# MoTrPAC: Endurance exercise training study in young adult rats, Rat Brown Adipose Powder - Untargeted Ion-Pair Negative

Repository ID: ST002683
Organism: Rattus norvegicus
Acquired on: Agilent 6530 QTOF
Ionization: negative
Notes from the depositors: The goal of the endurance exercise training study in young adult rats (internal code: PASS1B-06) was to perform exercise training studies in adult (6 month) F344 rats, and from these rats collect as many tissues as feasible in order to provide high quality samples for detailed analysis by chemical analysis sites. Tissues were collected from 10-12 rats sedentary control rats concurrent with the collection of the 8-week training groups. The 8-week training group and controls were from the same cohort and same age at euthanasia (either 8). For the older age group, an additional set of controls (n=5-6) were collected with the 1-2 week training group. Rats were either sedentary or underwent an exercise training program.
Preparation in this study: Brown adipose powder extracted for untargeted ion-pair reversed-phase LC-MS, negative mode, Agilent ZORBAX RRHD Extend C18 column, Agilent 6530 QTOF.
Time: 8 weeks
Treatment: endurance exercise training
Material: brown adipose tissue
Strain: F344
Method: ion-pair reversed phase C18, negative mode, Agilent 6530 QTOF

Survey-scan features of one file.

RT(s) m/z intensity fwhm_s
892 669.296 2.4e3 5
892 337.185 2.3e3 9
893 976.305 1.0e4 8
893 557.384 9.3e3 5
893 592.250 9.3e3 7
893 750.071 7.8e3 12
893 651.376 7.0e3 9
893 407.188 6.7e3 10
893 673.358 6.2e3 10
893 758.336 4.8e3 9
893 833.466 3.4e3 4
893 335.189 3.1e3 4
893 677.230 2.8e3 7
893 461.289 2.5e3 4
893 503.333 2.3e3 5
893 998.286 2.3e3 7
894 751.276 9.1e3 5
894 130.944 8.3e3 32
894 836.255 7.7e3 5
894 561.256 7.4e3 5
894 594.340 7.1e3 6
894 566.331 6.6e3 5
894 835.050 6.5e3 11
894 929.494 5.9e3 5
894 568.310 5.3e3 5
894 1014.470 3.6e3 5
894 225.186 3.3e3 8
894 802.472 2.9e3 5
894 415.354 2.6e3 8
894 297.244 2.4e3 18
894 659.344 2.3e3 13
895 367.217 9.9e3 5
895 843.313 4.3e3 9
895 506.349 3.4e3 5
895 928.290 3.2e3 9
895 1013.267 2.4e3 9
897 850.468 8.4e3 5
897 303.233 8.1e3 5
897 714.299 6.4e3 6
897 694.235 5.6e3 5
897 573.321 5.2e3 8
897 944.942 3.9e3 7
897 161.093 3.4e3 6
897 779.210 3.3e3 5
897 205.084 3.2e3 8
897 436.253 2.9e3 10
897 435.212 2.8e3 5
897 639.410 2.7e3 7
897 872.453 2.6e3 8
897 994.354 2.5e3 5
897 836.516 2.4e3 4
898 811.514 7.6e3 5
898 411.243 7.1e3 6
898 1002.322 5.7e3 7
898 953.495 5.7e3 6
898 482.349 5.5e3 4
898 827.474 5.3e3 5
898 485.324 5.0e3 6
898 740.257 4.4e3 4
898 1026.322 4.0e3 7
898 1038.471 2.8e3 6
898 558.295 2.6e3 13
899 1148.653 1.2e4 5
899 860.253 1.2e4 5
899 670.234 1.1e4 7
899 526.294 9.8e3 5
899 755.212 7.2e3 7
899 945.232 6.7e3 5
899 1128.588 6.5e3 4
899 483.274 5.3e3 4
899 1001.562 5.0e3 4
899 1091.648 4.9e3 3
899 840.188 4.3e3 7
899 986.608 4.0e3 4
899 528.300 3.4e3 3
899 446.288 2.4e3 5
900 1114.625 8.3e3 4
900 687.325 7.3e3 5
900 684.350 6.2e3 5
900 826.223 4.8e3 5
900 455.268 4.4e3 4
900 1030.209 3.9e3 5
900 854.500 3.6e3 5
900 911.201 2.9e3 5
900 1115.187 2.7e3 6
901 557.363 1.1e4 5
901 1019.611 1.0e4 5
901 655.421 9.4e3 5
901 543.307 9.0e3 5
901 741.246 8.9e3 5
901 540.331 6.1e3 6
901 653.292 5.6e3 5
901 620.358 4.9e3 6
901 1104.588 4.8e3 4
901 546.285 3.5e3 7
901 970.354 3.1e3 5
901 337.197 2.6e3 7
901 1074.319 2.5e3 9
901 499.295 2.4e3 5
902 1090.621 8.7e3 4
902 844.517 6.9e3 6
902 646.233 5.2e3 7
902 1080.590 4.6e3 5
902 1097.678 4.5e3 4
902 1175.600 4.1e3 4
902 731.212 3.6e3 6
902 622.315 3.0e3 4
902 816.190 2.8e3 5
902 353.216 2.2e3 6
903 663.325 1.2e4 6
903 660.350 9.9e3 6
903 1091.187 5.7e3 7
903 758.424 5.1e3 5
903 504.310 4.3e3 6
903 522.293 4.1e3 7
903 830.502 3.9e3 6
903 533.289 2.5e3 4
903 564.337 2.4e3 8
904 921.231 1.1e4 6
904 271.228 8.4e3 5
904 858.534 7.7e3 5
904 1006.209 7.0e3 6
904 349.206 6.5e3 5
904 1176.165 3.3e3 6
904 881.571 2.6e3 4
904 816.486 2.4e3 5
905 424.178 1.2e4 11
905 433.236 6.6e3 6
905 447.215 6.6e3 5
905 251.202 4.6e3 5
905 502.294 3.4e3 4
905 1116.637 3.1e3 7
905 671.353 3.0e3 6
905 696.427 2.5e3 7
906 1050.320 8.0e3 7
906 607.336 7.8e3 5
906 767.260 6.1e3 5
906 568.257 4.8e3 4
906 496.232 4.5e3 8
906 852.237 3.7e3 4
906 568.315 2.9e3 7
906 975.500 2.8e3 4
906 472.303 2.6e3 5
906 937.213 2.5e3 6
906 679.304 2.4e3 5
906 1072.303 2.2e3 8
907 647.321 7.0e3 5
907 567.290 4.4e3 5
907 611.273 3.5e3 8
907 648.333 3.3e3 4
907 569.323 2.6e3 12
907 716.315 2.5e3 5
907 376.253 2.5e3 5
908 631.336 1.1e4 5
908 628.362 5.4e3 6
908 537.256 3.7e3 5
908 367.231 3.6e3 14
908 1076.652 3.4e3 5
908 569.319 3.4e3 7
908 765.341 2.6e3 6
909 897.231 1.1e4 6
909 1052.652 8.5e3 4
909 982.208 7.6e3 6
909 573.421 6.8e3 5
909 1067.186 6.2e3 5
909 834.532 5.6e3 6
909 544.294 5.5e3 4
909 639.327 5.2e3 5
909 1137.630 5.1e3 4
909 636.351 4.3e3 6
909 1152.163 4.2e3 6
909 622.234 2.7e3 4
909 820.515 2.6e3 5
909 765.469 2.6e3 6
909 390.312 2.5e3 37
909 919.510 2.5e3 6
909 806.501 2.3e3 5
910 680.366 4.6e3 6
910 607.261 3.2e3 5
910 457.400 2.9e3 4
910 574.332 2.8e3 5
910 480.309 2.3e3 5
911 473.231 9.3e3 4
911 594.268 7.6e3 5
911 486.876 7.3e3 13
911 572.304 7.0e3 4
911 470.262 6.7e3 33
911 741.809 6.2e3 11
911 594.134 5.3e3 11
911 656.366 4.6e3 5
911 297.243 4.4e3 6
911 593.367 4.1e3 6
911 558.209 3.3e3 4
911 592.324 2.4e3 6
911 728.164 2.3e3 4
911 1019.022 2.2e3 5
912 571.854 6.7e3 13
912 656.832 6.0e3 13
912 401.899 5.7e3 13
912 826.787 4.4e3 11
